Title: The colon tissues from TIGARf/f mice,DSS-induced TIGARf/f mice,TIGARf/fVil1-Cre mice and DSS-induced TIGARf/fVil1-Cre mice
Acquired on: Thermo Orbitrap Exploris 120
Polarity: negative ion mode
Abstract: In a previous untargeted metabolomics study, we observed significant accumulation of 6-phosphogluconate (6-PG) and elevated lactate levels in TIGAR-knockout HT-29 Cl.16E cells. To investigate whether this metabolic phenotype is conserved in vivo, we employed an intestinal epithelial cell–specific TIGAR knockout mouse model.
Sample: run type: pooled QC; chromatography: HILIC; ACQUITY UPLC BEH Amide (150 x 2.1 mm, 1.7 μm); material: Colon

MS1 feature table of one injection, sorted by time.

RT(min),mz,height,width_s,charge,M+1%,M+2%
5.69,143.035,6.1e4,6,1,9,-
5.69,115.040,4.9e4,12,-,-,-
5.69,110.025,3.9e4,7,-,-,-
5.69,106.028,3.4e4,4,-,-,-
5.70,123.902,1.0e5,7,-,-,-
5.70,152.996,6.5e4,5,-,-,-
5.70,105.019,3.3e4,2,-,-,-
5.71,80.002,1.3e5,4,-,-,-
5.71,125.900,4.8e4,6,-,-,-
5.71,79.018,4.5e4,3,-,-,-
5.72,121.016,9.9e4,5,-,-,-
5.72,104.013,5.1e4,5,-,-,-
5.73,127.001,1.2e5,6,-,-,-
5.73,139.897,8.5e4,5,1,14,-
5.73,92.026,7.7e4,3,-,-,-
5.73,151.018,7.6e4,2,1,6,-
5.73,86.000,6.0e4,19,-,-,-
5.73,100.004,5.8e4,2,-,-,-
5.73,125.043,5.5e4,13,-,-,-
5.74,83.025,2.2e5,5,1,4,-
5.75,84.991,9.3e4,3,-,-,-
5.75,93.009,7.2e4,9,1,6,-
5.75,102.020,5.9e4,3,-,-,-
5.76,82.030,2.9e5,5,1,6,3
5.76,75.009,2.2e5,13,-,-,-
5.77,145.014,1.8e5,4,-,-,-
5.77,106.028,8.8e4,6,-,-,-
5.77,134.011,5.8e4,7,-,-,-
5.77,103.018,4.8e4,4,-,-,-
5.77,133.039,4.5e4,7,-,-,-
5.77,95.036,3.6e4,5,-,-,-
5.77,94.005,3.2e4,8,-,-,-
5.78,135.042,3.1e5,9,-,-,-
5.78,106.981,2.7e5,3,-,-,-
5.78,137.987,2.7e5,3,-,-,-
5.78,81.953,2.7e5,3,-,-,-
5.78,80.965,2.6e5,2,-,-,-
5.78,116.929,1.3e5,9,-,-,-
5.78,112.999,1.0e5,8,-,-,-
5.78,128.008,7.1e4,3,-,-,-
